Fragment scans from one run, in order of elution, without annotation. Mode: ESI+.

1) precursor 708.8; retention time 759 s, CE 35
(436.9;8) | (501.0;4) | (521.0;4) | (540.2;5)
(572.2;58) | (573.0;82) | (577.0;6) | (583.8;4)
(590.8;5) | (593.0;5) | (593.9;39) | (594.9;54)
(596.9;4) | (612.1;5) | (613.0;7) | (614.0;17)
(615.0;100) | (615.8;10) | (623.9;10) | (632.6;21)
(633.5;6) | (662.6;10) | (664.8;8) | (671.0;5)
(672.7;12) | (688.9;4) | (689.8;16) | (690.8;78)
(691.7;17) | (708.5;17)

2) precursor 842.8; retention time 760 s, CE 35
(560.9;100) | (569.7;4) | (570.9;5) | (592.8;5)
(705.0;4) | (705.9;40) | (706.8;58) | (710.9;7)
(724.5;8) | (727.8;43) | (728.8;77) | (745.8;7)
(746.8;4) | (747.9;11) | (748.7;26) | (795.5;7)
(806.9;7) | (823.7;48) | (824.7;67) | (842.7;6)

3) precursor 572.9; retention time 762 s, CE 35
(436.9;38) | (440.8;4) | (458.3;13) | (459.1;36)
(478.8;30) | (536.8;7) | (553.1;4) | (554.8;100)
(555.9;6) | (573.0;12)

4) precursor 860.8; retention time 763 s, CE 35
(430.9;8) | (588.8;9) | (723.7;43) | (724.6;60)
(725.3;6) | (742.5;7) | (745.7;80) | (746.9;54)
(763.8;5) | (764.9;10) | (766.8;25) | (775.9;15)
(797.8;4) | (814.8;8) | (824.6;10) | (841.7;35)
(842.7;100) | (843.5;5) | (860.7;9)

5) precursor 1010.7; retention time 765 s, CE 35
(530.0;7) | (584.7;7) | (673.0;5) | (737.6;13)
(738.9;7) | (788.6;8) | (822.8;5) | (826.7;13)
(828.8;5) | (873.1;26) | (873.9;88) | (874.8;100)
(884.8;9) | (892.6;5) | (895.6;86) | (896.5;63)
(897.2;8) | (898.2;14) | (909.7;5) | (913.7;15)
(914.5;17) | (915.7;18) | (916.7;91) | (918.8;7)
(925.8;11) | (935.9;14) | (946.8;5) | (963.7;25)
(964.6;5) | (965.7;6) | (972.2;6) | (973.9;6)
(982.4;5) | (991.7;84) | (992.8;36) | (1010.6;27)

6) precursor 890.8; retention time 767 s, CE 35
(560.9;13) | (618.8;38) | (753.0;5) | (754.1;57)
(754.8;100) | (772.5;5) | (775.8;27) | (776.8;44)
(794.8;11) | (795.9;6) | (796.9;12) | (853.9;5)
(854.8;5) | (870.7;7) | (871.8;32) | (872.8;80)
(890.8;9)

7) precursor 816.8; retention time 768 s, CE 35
(431.0;17) | (544.8;44) | (679.8;36) | (680.8;96)
(691.0;7) | (701.7;24) | (702.8;75) | (720.3;8)
(722.8;39) | (731.5;6) | (740.2;6) | (770.9;5)
(780.6;10) | (798.0;24) | (798.8;100) | (799.6;6)
(817.0;15)

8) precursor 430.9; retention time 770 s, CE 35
(159.0;100) | (294.9;20) | (336.7;25) | (341.1;4)
(342.1;12) | (343.2;6) | (413.0;14)

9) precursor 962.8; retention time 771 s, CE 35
(825.5;4) | (826.7;100) | (848.7;5) | (868.7;9)

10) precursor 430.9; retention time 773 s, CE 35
(158.9;100) | (294.9;21) | (336.3;8) | (337.0;21)
(341.0;4) | (342.1;13) | (343.1;8) | (412.1;5)
(412.9;14)

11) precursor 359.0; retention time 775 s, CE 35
(265.1;4) | (269.1;6) | (270.1;13) | (327.0;7)
(338.7;8) | (340.0;5) | (340.9;100) | (341.7;5)
(343.1;6) | (358.8;12)

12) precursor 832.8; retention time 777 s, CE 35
(425.0;5) | (561.0;10) | (696.6;100) | (718.9;7)
(738.8;13) | (813.8;4) | (814.8;10)

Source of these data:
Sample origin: Homo sapiens
Instrument: Thermo LTQ XL
Preparation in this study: Sweat pooled, frozen, lyophilized; SDS-PAGE in 2 gels (175 ug peptides or 2 ug protein), slices excised, in-gel digested, reversed-phase nanoLC-MS/MS (Easy-Spray PepMap) on LTQ XL.
This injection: fraction: gel slice 13; treatment: exercise on treadmill; material: sweat; method: gel loaded with 175ug_Peptide
Title: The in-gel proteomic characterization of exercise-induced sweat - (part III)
